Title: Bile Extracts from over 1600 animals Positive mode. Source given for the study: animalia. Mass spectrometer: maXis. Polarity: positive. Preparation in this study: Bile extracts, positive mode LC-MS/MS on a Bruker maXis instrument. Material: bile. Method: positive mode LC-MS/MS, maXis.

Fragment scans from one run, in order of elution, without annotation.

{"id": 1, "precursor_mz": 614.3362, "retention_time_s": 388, "Mz": [104.115, 146.987, 176.993, 184.070, 185.070, 274.039, 341.295, 465.204, 466.244, 485.255, 487.281, 488.225, 488.285, 546.313, 546.354, 547.339, 547.369, 548.348], "intensity": [29, 27, 7, 10, 9, 7, 15, 7, 7, 10, 100, 8, 21, 9, 27, 11, 17, 8]}

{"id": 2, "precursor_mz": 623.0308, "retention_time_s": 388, "Mz": [165.093, 184.076, 289.940, 290.932, 331.951, 351.960, 353.954, 373.966, 393.972, 413.974, 415.975, 455.986, 475.991, 477.988, 540.003, 541.012, 558.018, 623.033], "intensity": [11, 14, 8, 7, 13, 8, 7, 8, 19, 18, 17, 23, 23, 38, 100, 15, 32, 91]}

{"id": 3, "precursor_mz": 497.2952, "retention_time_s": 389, "Mz": [101.029, 104.113, 125.006, 127.115, 181.034, 184.074, 185.056, 203.185, 224.038, 312.323, 313.275, 341.311, 355.274, 355.307, 355.329, 463.295, 478.339, 479.322], "intensity": [4, 25, 10, 3, 5, 100, 3, 5, 3, 3, 16, 6, 4, 7, 7, 3, 4, 4]}

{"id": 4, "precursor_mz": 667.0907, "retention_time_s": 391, "Mz": [104.100, 184.075, 185.079, 185.996, 241.016, 339.275, 339.301, 399.180, 415.322, 455.984, 487.283, 540.003, 558.030, 621.850, 621.974, 622.026, 622.915, 623.029], "intensity": [5, 31, 6, 5, 5, 5, 7, 5, 5, 5, 6, 10, 6, 12, 25, 100, 5, 6]}

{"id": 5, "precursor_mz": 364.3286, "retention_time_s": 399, "Mz": [95.054, 95.093, 114.059, 126.069, 139.077, 149.140, 153.136, 163.152, 229.192, 247.013, 346.324, 364.331], "intensity": [4, 3, 3, 11, 5, 4, 3, 3, 3, 3, 4, 100]}

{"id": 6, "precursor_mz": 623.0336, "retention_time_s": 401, "Mz": [265.006, 283.020, 289.951, 291.939, 331.953, 341.304, 351.960, 393.970, 413.974, 415.971, 443.257, 455.989, 475.988, 477.987, 540.008, 541.013, 558.015, 623.032], "intensity": [8, 12, 7, 6, 17, 14, 10, 22, 12, 9, 8, 19, 22, 39, 100, 10, 29, 71]}

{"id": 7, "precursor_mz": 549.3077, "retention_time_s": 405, "Mz": [104.109, 149.125, 184.075, 253.192, 258.991, 281.223, 285.258, 341.303, 397.308, 398.308, 415.326, 416.333, 433.334, 449.232, 461.224, 461.270, 487.271, 488.276], "intensity": [11, 10, 100, 14, 12, 17, 13, 19, 15, 14, 42, 10, 9, 9, 13, 11, 28, 9]}

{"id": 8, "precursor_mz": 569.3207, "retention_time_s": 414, "Mz": [131.051, 142.943, 146.986, 153.125, 184.074, 245.057, 267.264, 285.260, 285.287, 303.291, 341.182, 341.226, 341.304, 342.303, 343.298, 473.321, 491.331, 492.344], "intensity": [58, 36, 7, 6, 9, 6, 6, 7, 12, 6, 16, 8, 100, 41, 6, 8, 47, 6]}

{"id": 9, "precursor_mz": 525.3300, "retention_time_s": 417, "Mz": [95.094, 104.115, 105.120, 109.111, 125.011, 155.018, 159.140, 173.026, 184.076, 185.078, 224.038, 258.111, 285.285, 341.229, 341.302, 342.249, 342.306, 343.320], "intensity": [6, 16, 5, 4, 4, 3, 3, 3, 90, 7, 3, 3, 6, 4, 100, 3, 24, 3]}

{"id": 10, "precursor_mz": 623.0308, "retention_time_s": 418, "Mz": [245.935, 287.947, 289.941, 290.929, 331.955, 351.956, 393.970, 413.979, 415.968, 455.986, 457.984, 475.994, 477.987, 478.996, 540.003, 541.004, 558.016, 623.031], "intensity": [5, 6, 9, 6, 9, 8, 22, 16, 12, 20, 8, 19, 42, 6, 100, 11, 29, 78]}

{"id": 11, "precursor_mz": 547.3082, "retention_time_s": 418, "Mz": [120.971, 164.015, 184.077, 189.989, 206.978, 207.017, 208.017, 253.193, 341.303, 342.271, 342.306, 363.283, 381.290, 397.310, 415.316, 461.261, 462.258, 487.249], "intensity": [27, 13, 12, 56, 19, 100, 8, 9, 80, 7, 21, 8, 7, 23, 27, 34, 8, 13]}

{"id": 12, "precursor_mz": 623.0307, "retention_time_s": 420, "Mz": [287.948, 289.947, 329.961, 331.951, 351.959, 352.946, 373.966, 393.972, 413.975, 415.975, 455.987, 475.996, 477.989, 540.008, 541.005, 558.015, 559.020, 623.030], "intensity": [7, 13, 6, 16, 8, 7, 6, 24, 18, 14, 17, 25, 37, 98, 13, 36, 8, 100]}

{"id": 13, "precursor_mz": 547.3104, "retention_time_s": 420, "Mz": [109.039, 120.974, 146.992, 184.079, 189.991, 207.018, 208.012, 253.195, 281.230, 341.301, 343.287, 397.265, 397.305, 415.308, 433.325, 461.226, 461.259, 487.274], "intensity": [8, 17, 8, 13, 49, 100, 9, 9, 9, 38, 9, 8, 13, 20, 12, 19, 25, 12]}

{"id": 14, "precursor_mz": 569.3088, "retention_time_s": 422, "Mz": [131.050, 132.052, 142.946, 165.160, 184.077, 185.993, 196.039, 228.991, 267.270, 341.307, 342.264, 342.313, 465.226, 473.315, 491.319, 491.345, 492.338, 526.280], "intensity": [100, 4, 3, 3, 3, 3, 3, 5, 3, 30, 3, 10, 6, 7, 12, 13, 4, 5]}

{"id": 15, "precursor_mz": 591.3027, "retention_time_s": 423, "Mz": [120.968, 153.030, 176.998, 184.070, 195.001, 207.992, 233.977, 251.006, 308.009, 341.261, 341.307, 342.309, 381.291, 443.254, 461.145, 461.262, 462.267, 548.299], "intensity": [7, 11, 5, 7, 9, 7, 5, 12, 5, 13, 76, 15, 6, 15, 5, 100, 24, 7]}

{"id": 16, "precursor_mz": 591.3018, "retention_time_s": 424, "Mz": [109.112, 120.966, 153.032, 176.997, 195.005, 208.000, 233.984, 251.002, 341.304, 342.307, 381.296, 443.206, 443.257, 461.258, 462.263, 463.267, 549.299, 574.285], "intensity": [5, 8, 28, 15, 26, 18, 6, 10, 82, 19, 9, 5, 21, 100, 31, 6, 6, 6]}

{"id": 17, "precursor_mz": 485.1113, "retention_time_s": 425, "Mz": [140.071, 184.077, 225.040, 225.058, 226.053, 227.047, 263.043, 273.119, 301.039, 302.057, 310.314, 319.107, 337.115, 374.259, 375.123, 375.172, 441.323, 485.113], "intensity": [6, 19, 6, 8, 6, 8, 16, 5, 5, 6, 6, 21, 5, 5, 7, 23, 5, 100]}

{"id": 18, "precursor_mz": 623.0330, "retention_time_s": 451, "Mz": [269.939, 287.948, 289.942, 331.957, 351.960, 353.951, 391.977, 393.971, 413.974, 415.967, 455.989, 457.979, 475.992, 477.986, 540.005, 541.015, 558.016, 623.032], "intensity": [7, 7, 6, 16, 7, 8, 8, 26, 17, 15, 27, 7, 27, 47, 100, 17, 28, 86]}

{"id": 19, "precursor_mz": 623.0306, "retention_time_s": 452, "Mz": [289.945, 290.922, 331.948, 333.955, 351.962, 353.951, 393.972, 413.974, 415.971, 455.989, 457.972, 475.995, 477.986, 478.987, 540.007, 541.004, 558.015, 623.032], "intensity": [14, 7, 9, 7, 12, 8, 33, 12, 15, 21, 8, 23, 46, 8, 100, 16, 41, 96]}

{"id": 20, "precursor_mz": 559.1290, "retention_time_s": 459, "Mz": [135.004, 155.016, 184.077, 207.021, 223.067, 225.036, 225.065, 283.047, 287.004, 300.039, 301.061, 355.312, 356.061, 356.987, 357.078, 358.046, 475.267, 559.130], "intensity": [2, 2, 3, 5, 7, 3, 4, 3, 3, 3, 3, 3, 3, 3, 4, 4, 5, 100]}

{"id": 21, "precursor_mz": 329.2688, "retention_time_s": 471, "Mz": [125.003, 135.004, 171.092, 184.073, 185.087, 228.237, 250.197, 250.262, 264.221, 264.269, 265.260, 284.296], "intensity": [15, 6, 4, 100, 7, 6, 5, 6, 5, 52, 8, 4]}

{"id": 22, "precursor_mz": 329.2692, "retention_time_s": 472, "Mz": [125.002, 139.002, 165.122, 166.067, 184.075, 185.082, 232.215, 250.257, 251.263, 264.267, 265.262, 278.286], "intensity": [8, 4, 4, 4, 100, 11, 4, 6, 3, 54, 10, 3]}

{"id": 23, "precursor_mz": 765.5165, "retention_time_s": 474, "Mz": [146.986, 184.076, 474.464, 514.373, 514.459, 515.464, 516.464, 638.303, 638.349, 638.450, 639.354, 639.451, 640.470, 697.398, 697.523, 698.437, 698.531, 699.522], "intensity": [24, 28, 4, 6, 100, 35, 12, 5, 12, 99, 5, 35, 6, 9, 74, 5, 30, 7]}

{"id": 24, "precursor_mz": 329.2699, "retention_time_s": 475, "Mz": [125.004, 184.026, 184.076, 185.076, 228.236, 264.270, 265.272], "intensity": [10, 2, 100, 6, 3, 54, 11]}

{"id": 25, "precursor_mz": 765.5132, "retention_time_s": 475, "Mz": [146.954, 146.984, 184.078, 474.472, 514.459, 515.390, 515.462, 516.461, 638.450, 639.346, 639.455, 640.383, 640.454, 697.436, 697.530, 698.455, 698.525, 699.535], "intensity": [3, 28, 18, 3, 100, 4, 36, 8, 84, 3, 39, 3, 6, 15, 62, 7, 21, 7]}

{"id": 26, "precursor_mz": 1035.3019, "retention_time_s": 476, "Mz": [514.463, 638.450, 639.408, 639.455, 640.437, 697.343, 697.522, 698.528, 699.417, 699.527, 700.529, 765.508], "intensity": [4, 22, 4, 7, 3, 4, 100, 42, 3, 15, 3, 2]}

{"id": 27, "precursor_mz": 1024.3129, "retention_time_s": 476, "Mz": [184.076, 185.076, 186.075, 514.432, 638.447, 639.454, 675.530, 676.440, 676.483, 676.545, 677.558, 697.523, 698.529, 699.491, 699.553], "intensity": [100, 10, 3, 3, 9, 6, 26, 2, 2, 10, 4, 70, 23, 3, 3]}

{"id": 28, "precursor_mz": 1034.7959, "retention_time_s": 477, "Mz": [184.078, 514.454, 638.452, 639.403, 639.460, 697.525, 698.403, 698.531, 699.522, 700.539, 765.508], "intensity": [3, 7, 22, 2, 8, 100, 3, 43, 9, 2, 3]}

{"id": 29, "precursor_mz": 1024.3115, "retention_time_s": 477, "Mz": [104.116, 184.076, 185.081, 198.090, 638.377, 638.437, 639.455, 675.545, 676.455, 676.554, 677.556, 697.528, 698.450, 698.526, 699.529], "intensity": [2, 100, 4, 2, 3, 10, 5, 25, 2, 9, 3, 50, 8, 26, 8]}

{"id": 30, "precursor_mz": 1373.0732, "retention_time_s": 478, "Mz": [104.112, 184.077, 514.400, 514.459, 515.475, 638.452, 639.458, 640.467, 675.531, 683.521, 697.318, 697.523, 698.321, 698.390, 698.528, 699.533, 700.538, 1373.069], "intensity": [2, 8, 3, 4, 2, 21, 5, 3, 3, 2, 3, 100, 2, 8, 44, 16, 3, 8]}

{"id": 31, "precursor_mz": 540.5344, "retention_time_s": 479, "Mz": [102.085, 184.077, 200.947, 227.263, 256.226, 256.264, 257.267, 258.267, 274.283, 283.264, 284.292, 285.294, 302.299, 311.207, 311.291, 312.274, 313.295, 540.529], "intensity": [6, 7, 11, 5, 15, 100, 22, 5, 6, 44, 39, 11, 6, 6, 86, 16, 7, 67]}

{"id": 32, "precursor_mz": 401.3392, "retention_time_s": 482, "Mz": [95.089, 109.106, 135.123, 145.104, 159.120, 161.135, 163.118, 175.116, 187.147, 201.161, 205.199, 239.185, 285.257, 365.298, 365.325, 383.327, 384.329, 401.336], "intensity": [26, 19, 15, 15, 40, 16, 25, 51, 15, 14, 12, 12, 14, 12, 17, 43, 12, 100]}

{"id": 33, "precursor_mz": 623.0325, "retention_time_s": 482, "Mz": [311.949, 331.949, 333.958, 351.954, 373.974, 393.972, 413.969, 414.977, 415.973, 416.953, 455.983, 457.988, 475.996, 477.988, 540.004, 541.003, 558.005, 623.028], "intensity": [7, 19, 7, 19, 15, 22, 16, 7, 17, 10, 21, 12, 46, 53, 93, 10, 27, 100]}

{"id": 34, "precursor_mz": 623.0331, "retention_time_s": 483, "Mz": [184.079, 267.954, 289.945, 331.951, 333.939, 349.957, 351.959, 393.964, 413.975, 415.968, 455.987, 475.998, 477.993, 478.995, 540.006, 541.014, 558.018, 623.035], "intensity": [9, 9, 10, 13, 8, 9, 13, 24, 16, 27, 24, 24, 37, 7, 100, 15, 26, 95]}

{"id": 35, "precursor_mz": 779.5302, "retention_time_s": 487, "Mz": [146.987, 184.076, 188.010, 200.956, 481.215, 528.470, 529.404, 529.475, 530.484, 577.512, 652.270, 652.468, 653.381, 653.454, 654.458, 711.545, 712.545, 713.552], "intensity": [28, 34, 6, 5, 6, 75, 7, 36, 6, 6, 8, 100, 6, 33, 8, 91, 36, 10]}

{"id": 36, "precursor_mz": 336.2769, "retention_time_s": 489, "Mz": [125.006, 184.076, 185.077, 242.253, 264.268, 265.271, 266.272, 278.291], "intensity": [4, 100, 7, 4, 56, 10, 3, 2]}

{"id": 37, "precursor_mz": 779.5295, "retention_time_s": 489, "Mz": [146.985, 164.997, 184.074, 488.482, 514.467, 528.474, 529.333, 529.475, 530.486, 652.469, 653.468, 654.475, 711.398, 711.542, 712.546, 713.556, 777.505, 777.548], "intensity": [25, 5, 18, 4, 2, 93, 3, 39, 4, 100, 41, 9, 4, 62, 34, 8, 2, 2]}

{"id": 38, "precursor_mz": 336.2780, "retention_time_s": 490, "Mz": [125.003, 184.077, 185.081, 242.250, 264.270, 265.273, 278.281, 279.289], "intensity": [8, 100, 6, 4, 50, 11, 4, 2]}

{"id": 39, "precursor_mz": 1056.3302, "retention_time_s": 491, "Mz": [146.988, 528.395, 528.474, 529.425, 529.479, 530.494, 652.343, 652.467, 653.477, 654.465, 697.523, 711.350, 711.401, 711.541, 712.337, 712.544, 713.551, 714.556], "intensity": [5, 3, 20, 3, 10, 2, 3, 52, 19, 7, 4, 3, 5, 100, 2, 39, 16, 3]}

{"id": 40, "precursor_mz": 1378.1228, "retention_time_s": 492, "Mz": [184.076, 185.080, 652.476, 689.563, 690.563, 691.563, 697.520, 711.539, 712.484, 712.547, 872.621, 1378.104], "intensity": [100, 7, 2, 31, 14, 5, 2, 10, 2, 4, 2, 6]}

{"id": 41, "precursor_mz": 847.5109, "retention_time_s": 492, "Mz": [146.984, 184.076, 185.079, 488.404, 528.480, 529.304, 529.474, 530.483, 652.338, 652.467, 653.472, 654.449, 711.538, 712.446, 712.543, 713.538, 713.594, 845.629], "intensity": [14, 91, 9, 5, 66, 5, 29, 6, 4, 100, 32, 11, 88, 6, 31, 7, 5, 4]}

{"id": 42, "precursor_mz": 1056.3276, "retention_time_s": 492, "Mz": [184.076, 652.414, 652.466, 653.444, 653.476, 654.452, 697.535, 699.533, 711.286, 711.406, 711.542, 711.760, 712.541, 713.463, 713.539, 714.560, 715.550], "intensity": [9, 7, 18, 6, 8, 2, 2, 4, 2, 8, 100, 2, 44, 2, 14, 3, 2]}

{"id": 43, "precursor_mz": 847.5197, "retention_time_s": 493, "Mz": [146.949, 146.987, 184.075, 185.082, 200.958, 528.406, 528.470, 529.478, 638.432, 652.467, 653.466, 654.475, 711.393, 711.541, 712.480, 712.547, 713.529, 789.464], "intensity": [5, 11, 93, 8, 4, 9, 66, 26, 6, 80, 42, 15, 7, 100, 7, 38, 8, 5]}

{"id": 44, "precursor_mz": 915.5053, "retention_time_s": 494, "Mz": [146.982, 184.078, 206.058, 226.950, 528.385, 528.475, 529.464, 652.468, 653.417, 653.471, 654.464, 711.351, 711.490, 711.547, 712.548, 713.507, 713.578, 714.556], "intensity": [8, 12, 7, 7, 5, 39, 17, 73, 16, 17, 7, 8, 36, 100, 51, 8, 10, 9]}

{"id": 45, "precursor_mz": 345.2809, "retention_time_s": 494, "Mz": [125.004, 184.076, 185.079, 264.222, 264.269, 265.271, 266.273, 278.284], "intensity": [5, 100, 9, 4, 53, 12, 3, 3]}

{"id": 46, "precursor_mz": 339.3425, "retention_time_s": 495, "Mz": [95.092, 97.109, 100.085, 107.090, 109.106, 111.083, 111.124, 121.105, 124.999, 128.114, 135.122, 139.115, 149.135, 153.129, 163.150, 184.076, 264.270, 265.262], "intensity": [10, 12, 8, 8, 14, 9, 10, 12, 10, 9, 25, 9, 9, 8, 10, 100, 37, 10]}

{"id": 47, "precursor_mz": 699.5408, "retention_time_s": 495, "Mz": [146.986, 184.075, 185.076, 360.320, 361.324, 362.329, 514.455, 515.459, 516.472, 528.474, 529.478, 638.451, 639.446, 640.470, 652.463, 653.472, 697.526, 699.533], "intensity": [13, 74, 5, 100, 28, 4, 32, 10, 8, 10, 4, 18, 5, 5, 6, 4, 5, 4]}

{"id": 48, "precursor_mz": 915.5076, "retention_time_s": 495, "Mz": [146.987, 184.076, 226.948, 310.940, 336.927, 528.474, 529.482, 638.451, 652.322, 652.467, 653.468, 654.467, 711.369, 711.545, 712.539, 713.504, 713.551, 714.566], "intensity": [14, 13, 9, 7, 6, 47, 8, 7, 8, 65, 43, 10, 11, 100, 49, 7, 13, 7]}

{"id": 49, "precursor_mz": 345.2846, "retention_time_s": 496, "Mz": [125.004, 184.075, 185.079, 242.248, 264.266, 265.270, 278.287], "intensity": [6, 100, 7, 5, 62, 12, 6]}

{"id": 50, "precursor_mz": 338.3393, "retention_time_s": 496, "Mz": [95.093, 97.070, 97.108, 100.082, 107.091, 109.106, 111.086, 111.120, 114.095, 121.107, 135.121, 149.135, 184.076, 264.269, 265.273, 303.306, 321.316, 338.341], "intensity": [16, 11, 17, 11, 16, 11, 16, 14, 17, 34, 29, 19, 100, 44, 10, 12, 13, 15]}

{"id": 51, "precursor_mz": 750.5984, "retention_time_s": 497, "Mz": [158.971, 184.035, 184.076, 200.954, 218.977, 226.926, 294.925, 301.141, 413.169, 413.259, 414.262, 415.255, 446.909, 528.475, 652.457, 712.563, 735.478, 735.530], "intensity": [4, 4, 36, 7, 4, 5, 4, 16, 8, 100, 31, 3, 5, 8, 4, 4, 4, 3]}

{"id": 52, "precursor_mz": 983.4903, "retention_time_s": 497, "Mz": [158.961, 184.074, 226.959, 305.970, 360.324, 362.912, 507.486, 528.464, 529.470, 652.462, 653.375, 653.470, 654.491, 697.516, 711.435, 711.541, 712.540, 713.536], "intensity": [7, 11, 9, 6, 9, 7, 6, 29, 11, 50, 6, 22, 9, 8, 6, 100, 44, 13]}

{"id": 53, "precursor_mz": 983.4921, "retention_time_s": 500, "Mz": [146.988, 150.096, 184.058, 184.875, 200.951, 226.958, 355.055, 472.906, 528.463, 529.464, 644.017, 652.464, 653.443, 653.468, 711.543, 712.481, 712.549, 713.559], "intensity": [9, 6, 6, 6, 8, 7, 7, 5, 22, 9, 6, 43, 16, 20, 100, 12, 31, 9]}

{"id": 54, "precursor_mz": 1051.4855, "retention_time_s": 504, "Mz": [184.075, 200.946, 226.946, 336.931, 488.480, 528.470, 529.455, 573.878, 652.370, 652.468, 653.377, 653.461, 699.542, 711.348, 711.410, 711.542, 712.502, 712.544], "intensity": [23, 7, 9, 6, 7, 18, 7, 8, 7, 48, 8, 12, 7, 7, 9, 100, 21, 58]}

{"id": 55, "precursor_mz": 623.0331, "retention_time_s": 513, "Mz": [200.957, 226.956, 288.933, 289.936, 290.923, 291.931, 331.946, 393.964, 413.972, 415.970, 455.986, 475.991, 477.988, 478.978, 540.008, 541.016, 558.012, 623.033], "intensity": [9, 13, 9, 10, 10, 10, 9, 23, 26, 17, 18, 28, 49, 11, 99, 11, 45, 100]}

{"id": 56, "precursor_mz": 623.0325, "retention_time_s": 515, "Mz": [168.005, 200.949, 216.946, 287.952, 351.963, 393.969, 413.977, 415.965, 455.983, 457.987, 476.000, 477.991, 539.923, 540.008, 541.014, 558.017, 559.018, 623.031], "intensity": [11, 11, 9, 11, 12, 28, 10, 15, 28, 8, 20, 42, 9, 100, 15, 44, 8, 77]}

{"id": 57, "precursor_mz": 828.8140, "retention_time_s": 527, "Mz": [99.993, 158.973, 184.075, 200.924, 200.955, 216.919, 218.917, 226.952, 252.877, 336.919, 352.901, 354.950, 362.908, 378.918, 420.890, 514.454, 711.529, 825.122], "intensity": [5, 10, 100, 5, 14, 16, 13, 27, 5, 6, 14, 6, 5, 7, 7, 5, 5, 5]}

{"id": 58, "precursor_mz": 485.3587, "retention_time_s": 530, "Mz": [226.954, 349.181, 485.357], "intensity": [10, 3, 100]}

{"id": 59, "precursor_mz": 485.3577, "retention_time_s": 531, "Mz": [184.874, 221.105, 222.984, 485.357], "intensity": [5, 5, 4, 100]}

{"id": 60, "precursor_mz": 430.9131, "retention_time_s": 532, "Mz": [149.098, 158.934, 158.969, 163.118, 165.053, 165.095, 166.097, 177.094, 187.113, 191.106, 205.117, 219.138, 226.952, 233.150, 247.180, 303.229, 429.337, 429.378], "intensity": [9, 7, 100, 9, 12, 65, 13, 15, 12, 12, 26, 11, 53, 10, 6, 10, 13, 10]}

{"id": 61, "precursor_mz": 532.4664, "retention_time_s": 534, "Mz": [104.977, 121.063, 135.009, 139.116, 147.118, 158.968, 184.888, 192.916, 200.954, 226.953, 513.374, 529.345, 532.468], "intensity": [2, 2, 3, 2, 2, 3, 3, 3, 12, 3, 3, 2, 100]}

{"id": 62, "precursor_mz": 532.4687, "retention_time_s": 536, "Mz": [135.004, 158.969, 190.918, 200.932, 200.954, 204.912, 226.871, 226.951, 413.351, 513.386, 514.336, 514.367, 514.459, 529.301, 529.370, 532.466], "intensity": [3, 4, 1, 1, 5, 2, 1, 3, 1, 1, 1, 1, 1, 2, 1, 100]}

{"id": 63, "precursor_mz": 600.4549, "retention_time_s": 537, "Mz": [135.008, 158.969, 184.983, 200.954, 226.949, 244.841, 283.256, 313.327, 326.894, 368.880, 532.460, 533.407, 533.476, 534.474, 570.333], "intensity": [8, 21, 5, 63, 13, 7, 5, 7, 9, 6, 100, 9, 32, 8, 7]}

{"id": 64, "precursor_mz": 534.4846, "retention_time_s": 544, "Mz": [135.007, 158.962, 200.954, 226.949, 242.849, 319.170, 334.810, 381.814, 531.344, 531.379, 532.351, 532.390, 532.474, 534.478], "intensity": [22, 8, 10, 9, 6, 6, 5, 6, 10, 20, 6, 9, 28, 100]}

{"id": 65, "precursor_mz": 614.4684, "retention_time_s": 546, "Mz": [158.972, 162.047, 176.066, 200.930, 200.958, 213.000, 216.927, 226.952, 270.984, 274.985, 284.242, 546.130, 546.325, 546.485, 547.266, 547.494, 548.449, 548.498], "intensity": [5, 3, 3, 3, 5, 3, 11, 4, 6, 3, 3, 4, 7, 100, 3, 35, 7, 4]}

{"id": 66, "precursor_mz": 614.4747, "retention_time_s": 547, "Mz": [104.116, 136.994, 162.053, 176.059, 200.929, 206.873, 216.917, 226.948, 284.301, 545.271, 546.349, 546.486, 547.384, 547.486, 548.464, 548.501], "intensity": [6, 6, 5, 7, 7, 6, 11, 16, 5, 7, 7, 100, 13, 27, 8, 16]}

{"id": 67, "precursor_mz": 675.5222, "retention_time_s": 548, "Mz": [158.956, 158.972, 184.075, 200.954, 223.131, 226.951, 270.982, 336.926, 404.916, 433.297, 489.342, 545.388, 546.387, 546.483, 559.350, 559.397, 560.389, 658.503], "intensity": [6, 9, 53, 100, 6, 13, 8, 24, 7, 14, 7, 13, 17, 10, 11, 27, 6, 7]}

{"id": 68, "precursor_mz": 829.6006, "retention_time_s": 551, "Mz": [184.074, 216.927, 226.949, 335.207, 363.227, 515.364, 519.364, 531.374, 587.389, 601.446, 629.442, 699.483, 700.480, 701.457, 713.432, 713.488, 825.570, 827.591], "intensity": [25, 27, 55, 41, 37, 55, 29, 21, 25, 28, 25, 49, 26, 29, 23, 81, 27, 100]}

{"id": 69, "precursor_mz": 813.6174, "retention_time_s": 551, "Mz": [109.105, 164.928, 184.079, 195.093, 226.947, 294.923, 321.237, 501.326, 515.326, 515.376, 531.378, 533.339, 545.373, 629.384, 699.477, 811.504, 811.591, 813.610], "intensity": [8, 11, 67, 8, 7, 7, 13, 8, 11, 12, 11, 8, 7, 7, 9, 15, 18, 100]}

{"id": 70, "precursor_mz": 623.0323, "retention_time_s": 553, "Mz": [226.946, 291.939, 331.928, 331.957, 351.962, 393.974, 395.959, 413.984, 415.978, 455.957, 455.992, 475.993, 477.986, 496.000, 540.007, 540.992, 558.016, 623.026], "intensity": [12, 12, 12, 16, 18, 19, 11, 12, 19, 13, 12, 28, 63, 10, 100, 15, 44, 95]}

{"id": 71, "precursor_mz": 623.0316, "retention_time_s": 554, "Mz": [226.952, 245.928, 311.288, 331.959, 340.352, 351.963, 393.968, 395.970, 413.971, 415.978, 455.995, 475.974, 477.982, 539.926, 540.004, 541.003, 558.008, 623.028], "intensity": [14, 16, 10, 13, 12, 17, 22, 14, 20, 16, 23, 12, 47, 13, 100, 14, 33, 76]}

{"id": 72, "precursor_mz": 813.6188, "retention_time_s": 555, "Mz": [184.080, 200.954, 226.949, 229.142, 270.970, 319.206, 321.249, 501.352, 515.368, 531.368, 533.341, 548.515, 641.515, 699.478, 811.503, 811.568, 811.616, 813.627], "intensity": [35, 10, 15, 7, 11, 10, 9, 6, 15, 19, 7, 7, 13, 9, 8, 28, 27, 100]}

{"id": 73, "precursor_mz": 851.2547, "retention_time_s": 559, "Mz": [167.066, 223.066, 225.050, 226.950, 232.911, 285.000, 299.062, 301.055, 303.026, 355.012, 355.071, 356.069, 359.025, 371.082, 371.110, 373.072, 378.911, 429.090], "intensity": [19, 22, 17, 28, 17, 19, 46, 18, 20, 17, 100, 53, 42, 17, 29, 21, 19, 40]}

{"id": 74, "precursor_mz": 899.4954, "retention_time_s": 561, "Mz": [158.968, 216.928, 226.914, 226.952, 270.979, 352.896, 362.928, 368.880, 420.877, 831.303, 831.388, 831.505, 832.382, 832.516, 833.512, 895.645, 897.605, 897.641], "intensity": [14, 8, 7, 40, 8, 11, 5, 6, 10, 5, 12, 100, 8, 54, 26, 5, 6, 7]}
